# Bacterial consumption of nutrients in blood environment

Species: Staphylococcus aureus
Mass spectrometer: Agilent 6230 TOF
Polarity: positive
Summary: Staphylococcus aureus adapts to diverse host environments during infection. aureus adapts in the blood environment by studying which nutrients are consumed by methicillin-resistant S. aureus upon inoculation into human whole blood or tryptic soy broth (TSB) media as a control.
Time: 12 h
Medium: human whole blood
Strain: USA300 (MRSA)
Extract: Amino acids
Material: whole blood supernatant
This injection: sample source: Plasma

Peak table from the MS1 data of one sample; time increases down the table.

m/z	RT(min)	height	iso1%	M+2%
327.138	11.80	9.5e3	-	-
235.143	11.80	7.8e3	-	-
297.151	11.80	7.0e3	-	-
251.184	11.80	7.0e3	-	-
371.255	11.80	6.4e3	-	-
127.076	11.81	1.2e4	-	-
273.171	11.81	8.2e3	-	-
251.186	11.81	7.2e3	-	-
497.255	11.81	6.8e3	-	-
473.345	11.85	2.7e4	48	-
115.087	11.85	1.9e4	-	-
323.174	11.85	1.3e4	-	-
345.161	11.85	1.2e4	-	-
176.132	11.85	9.5e3	-	-
279.215	11.85	8.8e3	-	-
728.409	11.85	7.4e3	-	-
135.108	11.86	2.0e4	-	-
513.250	11.86	2.0e4	31	-
232.110	11.86	1.5e4	-	-
171.056	11.86	1.4e4	-	-
681.325	11.86	1.1e4	-	-
520.256	11.86	9.6e3	-	-
604.292	11.86	9.2e3	-	-
327.060	11.86	9.1e3	-	-
360.182	11.86	8.8e3	-	-
509.260	11.86	8.3e3	-	-
1003.461	11.86	7.9e3	-	-
689.317	11.86	7.9e3	-	-
495.145	11.86	7.3e3	-	-
502.263	11.86	7.1e3	-	-
849.404	11.86	6.9e3	-	-
331.156	11.88	2.2e4	-	-
543.232	11.88	1.5e4	-	-
696.339	11.88	1.2e4	-	-
427.162	11.88	1.1e4	-	-
347.138	11.88	1.1e4	-	-
733.329	11.88	7.9e3	73	-
612.293	11.88	7.9e3	-	-
71.063	11.88	7.2e3	-	-
207.060	11.90	3.4e4	-	-
520.341	11.90	8.3e3	-	-
264.194	11.90	7.7e3	-	-
338.197	11.90	6.9e3	-	-
176.129	11.91	1.7e4	-	-
365.184	11.91	9.7e3	-	-
165.146	11.91	7.7e3	-	-
1086.483	11.91	6.4e3	-	-
311.153	11.93	1.2e4	-	-
177.148	11.93	1.1e4	-	-
399.249	11.93	1.0e4	-	-
222.122	11.93	8.5e3	-	-
211.117	11.93	8.4e3	-	-
271.183	11.95	1.4e4	-	-
1002.453	11.95	9.7e3	108	-
278.215	11.96	2.4e4	-	-
188.194	11.96	2.0e4	-	-
310.193	11.96	1.4e4	-	-
487.365	11.96	7.1e3	-	-
516.258	11.98	3.5e4	-	-
695.341	11.98	3.4e4	-	-
611.299	11.98	2.3e4	52	-
863.424	11.98	1.8e4	46	-
505.275	11.98	1.6e4	-	-
619.285	11.98	1.4e4	65	-
1031.507	11.98	1.3e4	-	-
516.767	11.98	1.1e4	-	-
779.380	11.98	1.1e4	66	-
56.051	11.98	1.0e4	-	-
711.318	11.98	1.0e4	-	-
703.327	11.98	1.0e4	-	-
595.248	11.98	9.8e3	-	-
695.843	11.98	9.8e3	-	-
417.126	11.98	8.7e3	-	-
881.366	11.98	8.2e3	61	-
495.249	11.98	8.0e3	-	-
879.398	11.98	7.7e3	-	-
557.264	11.98	7.7e3	-	-
663.236	11.98	7.6e3	-	-
824.322	11.98	7.3e3	-	-
264.194	11.98	7.2e3	-	-
787.368	11.98	7.0e3	-	-
677.339	11.98	6.9e3	-	-
351.191	11.98	6.6e3	-	-
413.233	11.98	6.5e3	-	-
578.380	11.98	6.5e3	-	-
831.323	11.98	6.5e3	-	-
337.186	12.00	3.7e4	32	-
61.030	12.00	3.7e4	-	-
61.055	12.00	2.5e4	-	-
499.238	12.00	2.1e4	36	-
210.117	12.00	1.8e4	-	-
555.293	12.00	1.7e4	-	-
513.261	12.00	1.6e4	-	-
208.053	12.00	1.6e4	-	-
527.757	12.00	1.5e4	-	-
535.249	12.00	1.4e4	57	-
524.254	12.00	1.2e4	-	-
477.275	12.00	1.2e4	-	-
55.053	12.00	1.1e4	-	-
225.126	12.00	8.6e3	-	-
521.242	12.00	8.3e3	-	-
532.241	12.00	8.0e3	-	-
255.121	12.00	7.1e3	-	-
705.293	12.00	6.8e3	-	-
784.362	12.00	6.6e3	-	-
415.290	12.00	6.5e3	-	-
217.155	12.01	1.7e4	-	-
615.324	12.01	1.5e4	-	-
285.122	12.01	1.1e4	-	-
700.319	12.01	1.1e4	-	-
233.103	12.01	8.2e3	-	-
377.183	12.01	8.1e3	-	-
349.183	12.01	7.7e3	-	-
174.130	12.01	7.5e3	-	-
991.463	12.01	6.7e3	103	-
712.410	12.03	3.0e4	43	-
188.140	12.03	1.8e4	-	-
355.275	12.03	1.3e4	-	-
166.129	12.03	9.1e3	-	-
408.316	12.03	9.1e3	-	-
201.179	12.03	8.8e3	-	-
507.225	12.03	7.8e3	-	-
734.391	12.03	7.2e3	-	-
541.250	12.03	7.0e3	-	-
257.132	12.03	6.7e3	-	-
1042.457	12.03	6.7e3	-	-
198.157	12.03	6.7e3	-	-
188.187	12.05	1.9e4	-	-
406.333	12.05	1.5e4	-	-
93.092	12.05	1.1e4	-	-
198.120	12.05	7.9e3	-	-
287.103	12.05	7.0e3	-	-
422.305	12.06	1.5e4	-	-
250.182	12.06	1.5e4	-	-
196.102	12.06	9.2e3	-	-
385.297	12.06	8.0e3	-	-
520.338	12.06	7.4e3	-	-
424.365	12.06	6.9e3	-	-
462.219	12.06	6.7e3	-	-
269.109	12.08	2.7e4	-	-
265.166	12.08	1.4e4	-	-
266.161	12.08	1.3e4	-	-
322.191	12.08	1.3e4	-	-
360.328	12.08	8.0e3	-	-
281.155	12.08	7.3e3	-	-
109.524	12.10	2.8e4	-	-
189.061	12.10	2.0e4	-	-
118.032	12.10	1.5e4	-	-
267.122	12.10	1.0e4	-	-
279.151	12.10	8.2e3	-	-
473.111	12.10	8.0e3	-	-
429.319	12.10	8.0e3	-	-
62.061	12.10	7.0e3	-	-
182.990	12.11	2.5e4	-	-
181.065	12.11	2.4e4	-	-
75.014	12.11	2.4e4	-	-
182.131	12.11	1.6e4	-	-
295.210	12.11	1.4e4	-	-
487.362	12.11	8.3e3	-	-
240.034	12.11	8.0e3	-	-
490.227	12.11	7.8e3	-	-
524.381	12.11	7.0e3	-	-
199.156	12.11	6.4e3	-	-
118.530	12.13	3.4e4	-	-
227.098	12.13	3.4e4	-	-
82.998	12.13	3.2e4	-	-
241.033	12.13	2.7e4	-	-
224.016	12.13	2.2e4	-	-
200.009	12.13	2.0e4	-	-
70.062	12.13	1.7e4	-	-
89.010	12.13	1.5e4	-	-
223.155	12.13	7.8e3	-	-
174.079	12.13	7.0e3	-	-
199.083	12.13	6.8e3	-	-
169.080	12.15	2.9e4	-	-
141.961	12.15	1.5e4	-	-
195.064	12.15	1.0e4	-	-
239.118	12.15	9.0e3	-	-
426.219	12.15	7.9e3	-	-
108.080	12.16	2.6e4	-	-
391.082	12.16	8.6e3	-	-
68.996	12.18	1.1e4	-	-
196.100	12.18	8.3e3	-	-
251.186	12.18	7.6e3	-	-
520.344	12.18	7.0e3	-	-
174.082	12.18	6.5e3	-	-
112.020	12.20	2.8e4	-	-
74.033	12.20	2.1e4	-	-
85.035	12.20	1.7e4	-	-
132.535	12.20	1.7e4	-	-
219.116	12.20	9.6e3	-	-
240.031	12.20	9.6e3	-	-
250.987	12.20	6.7e3	-	-
328.970	12.20	6.6e3	-	-
184.989	12.21	2.4e4	-	-
92.531	12.21	1.2e4	-	-
285.114	12.21	9.6e3	-	-
329.968	12.21	9.6e3	-	-
276.155	12.21	9.0e3	-	-
68.021	12.21	8.0e3	-	-
228.014	12.23	1.4e4	-	-
186.988	12.23	1.3e4	-	-
297.061	12.23	7.2e3	-	-
212.081	12.23	6.8e3	-	-
226.016	12.25	3.2e4	-	-
256.987	12.25	2.2e4	-	-
147.003	12.25	1.6e4	-	-
164.536	12.25	1.1e4	-	-
482.278	12.25	7.3e3	-	-
143.961	12.25	7.0e3	-	-
344.048	12.25	6.9e3	-	-
317.037	12.26	2.2e4	-	-
213.568	12.26	2.2e4	-	-
74.528	12.26	2.1e4	-	-
185.599	12.26	1.3e4	-	-
149.580	12.26	1.1e4	-	-
391.075	12.26	1.1e4	-	-
135.515	12.26	1.1e4	-	-
270.041	12.26	8.5e3	-	-
171.093	12.26	7.9e3	-	-
177.585	12.26	7.4e3	-	-
444.985	12.26	7.3e3	-	-
318.032	12.26	6.9e3	-	-
200.564	12.26	6.9e3	-	-
318.134	12.26	6.8e3	-	-
298.014	12.28	3.4e4	-	-
353.127	12.28	1.8e4	-	-
182.133	12.28	1.5e4	-	-
208.561	12.28	1.3e4	-	-
196.555	12.28	1.3e4	-	-
409.193	12.28	1.2e4	-	-
155.009	12.28	1.2e4	-	-
301.055	12.28	1.1e4	-	-
277.110	12.28	1.1e4	-	-
241.206	12.28	8.5e3	-	-
266.172	12.28	7.6e3	-	-
265.033	12.28	7.6e3	-	-
223.092	12.28	6.8e3	-	-
267.185	12.28	6.6e3	-	-
164.037	12.30	3.2e4	-	-
116.054	12.30	3.0e4	-	-
76.029	12.30	2.5e4	-	-
129.025	12.30	2.0e4	-	-
233.110	12.30	2.0e4	-	-
215.095	12.30	1.9e4	-	-
217.103	12.30	1.8e4	-	-
170.064	12.30	1.7e4	-	-
179.540	12.30	1.5e4	-	-
373.067	12.30	1.4e4	-	-
216.089	12.30	1.4e4	-	-
126.507	12.30	1.3e4	-	-
300.037	12.30	1.2e4	-	-
67.523	12.30	9.6e3	-	-
219.112	12.30	8.4e3	-	-
136.014	12.30	8.1e3	-	-
126.567	12.30	7.6e3	-	-
266.178	12.30	7.2e3	-	-
132.074	12.31	3.5e4	-	-
151.037	12.31	2.5e4	-	-
123.568	12.31	2.3e4	-	-
232.109	12.31	2.3e4	-	-
299.049	12.31	2.3e4	-	-
282.040	12.31	1.3e4	-	-
130.077	12.31	1.3e4	-	-
193.557	12.31	1.3e4	-	-
356.054	12.31	1.1e4	-	-
104.055	12.31	1.1e4	-	-
135.070	12.31	1.1e4	-	-
105.997	12.31	9.7e3	-	-
62.024	12.31	9.1e3	-	-
375.086	12.31	8.8e3	-	-
158.078	12.31	8.8e3	-	-
198.122	12.31	7.6e3	-	-
246.094	12.33	2.3e4	-	-
112.553	12.33	1.9e4	-	-
76.529	12.33	1.8e4	-	-
176.552	12.33	1.6e4	-	-
210.092	12.33	1.4e4	-	-
303.031	12.33	1.4e4	-	-
310.061	12.33	1.1e4	-	-
267.109	12.33	8.7e3	-	-
199.076	12.33	8.1e3	-	-
311.140	12.33	7.9e3	-	-
287.076	12.33	7.7e3	-	-
154.073	12.33	6.8e3	-	-
251.097	12.33	6.5e3	-	-
192.063	12.35	1.7e4	-	-
253.110	12.35	1.2e4	-	-
285.109	12.35	1.1e4	-	-
293.159	12.35	9.9e3	-	-
256.098	12.35	6.8e3	-	-
283.101	12.36	2.3e4	-	-
188.056	12.36	2.0e4	-	-
130.004	12.36	1.9e4	-	-
167.535	12.36	1.9e4	-	-
185.553	12.36	1.3e4	-	-
194.060	12.36	1.1e4	-	-
257.032	12.36	1.0e4	-	-
142.070	12.36	1.0e4	-	-
276.092	12.36	9.6e3	-	-
266.032	12.36	9.4e3	-	-
114.056	12.36	8.7e3	-	-
206.062	12.36	6.8e3	-	-
134.059	12.38	2.7e4	-	-
200.049	12.38	1.8e4	-	-
295.053	12.38	1.0e4	-	-
293.050	12.38	7.6e3	-	-
272.086	12.40	1.8e4	-	-
288.116	12.40	1.7e4	-	-
113.982	12.40	1.2e4	-	-
277.101	12.40	1.1e4	-	-
69.984	12.40	9.8e3	-	-
191.546	12.40	9.8e3	-	-
377.052	12.40	8.2e3	-	-
204.545	12.41	3.2e4	-	-
217.046	12.41	3.2e4	-	-
300.115	12.41	3.1e4	26	-
205.052	12.41	2.9e4	-	-
144.065	12.41	2.5e4	-	-
389.047	12.41	2.5e4	-	-
155.529	12.41	2.3e4	-	-
134.496	12.41	2.1e4	-	-
271.102	12.41	1.9e4	-	-
159.018	12.41	1.9e4	-	-
237.013	12.41	1.6e4	-	-
249.097	12.41	1.4e4	-	-
266.029	12.41	1.1e4	-	-
305.139	12.41	1.1e4	-	-
211.038	12.41	1.1e4	-	-
391.067	12.41	1.0e4	-	-
150.518	12.41	9.8e3	-	-
269.526	12.41	9.7e3	-	-
281.002	12.41	8.5e3	-	-
121.556	12.41	8.5e3	-	-
205.563	12.41	8.4e3	-	-
175.146	12.41	7.7e3	-	-
109.535	12.41	7.5e3	-	-
177.594	12.41	7.3e3	-	-
374.056	12.41	6.9e3	-	-
290.118	12.41	6.9e3	-	-
128.952	12.41	6.8e3	-	-
258.067	12.43	3.5e4	-	-
163.519	12.43	3.4e4	-	-
175.524	12.43	2.2e4	-	-
278.034	12.43	1.6e4	-	-
196.038	12.43	1.6e4	-	-
222.076	12.43	1.4e4	-	-
171.033	12.43	1.3e4	-	-
286.540	12.43	1.3e4	-	-
257.522	12.43	1.3e4	-	-
163.578	12.43	1.1e4	-	-
207.990	12.43	1.1e4	-	-
266.083	12.43	1.0e4	-	-
143.506	12.43	9.8e3	-	-
219.116	12.43	8.3e3	-	-
301.996	12.43	7.7e3	-	-
340.956	12.43	6.9e3	-	-
160.579	12.43	6.8e3	-	-
115.044	12.45	3.5e4	-	-
372.032	12.45	1.9e4	-	-
262.108	12.45	1.8e4	-	-
114.016	12.45	1.6e4	-	-
155.009	12.45	1.2e4	-	-
273.113	12.45	1.2e4	-	-
149.577	12.45	1.2e4	-	-
285.113	12.45	1.1e4	-	-
249.014	12.45	1.1e4	-	-
360.033	12.45	1.1e4	-	-
219.060	12.45	9.8e3	-	-
150.572	12.45	8.6e3	-	-
194.985	12.45	8.6e3	-	-
460.967	12.45	7.4e3	-	-
115.550	12.45	7.3e3	-	-
263.088	12.46	3.0e4	-	-
246.071	12.46	2.5e4	-	-
232.106	12.46	1.8e4	-	-
214.921	12.46	1.8e4	-	-
56.976	12.46	1.5e4	-	-
302.131	12.46	1.4e4	-	-
296.977	12.46	1.1e4	-	-
190.983	12.46	1.0e4	-	-
93.505	12.46	1.0e4	-	-
355.018	12.46	9.9e3	-	-
319.019	12.46	9.8e3	-	-
228.505	12.46	9.1e3	-	-
158.081	12.46	8.4e3	-	-
192.980	12.46	7.7e3	-	-
255.950	12.46	7.4e3	-	-
375.070	12.46	7.2e3	-	-
226.017	12.48	1.9e4	-	-
319.146	12.48	1.0e4	-	-
186.987	12.48	8.5e3	-	-
329.971	12.48	8.1e3	-	-
172.529	12.48	7.5e3	-	-
159.077	12.48	6.6e3	-	-
265.181	12.50	3.0e4	-	-
246.121	12.50	2.1e4	-	-
62.490	12.50	1.1e4	-	-
300.034	12.50	9.9e3	-	-
92.993	12.50	7.3e3	-	-
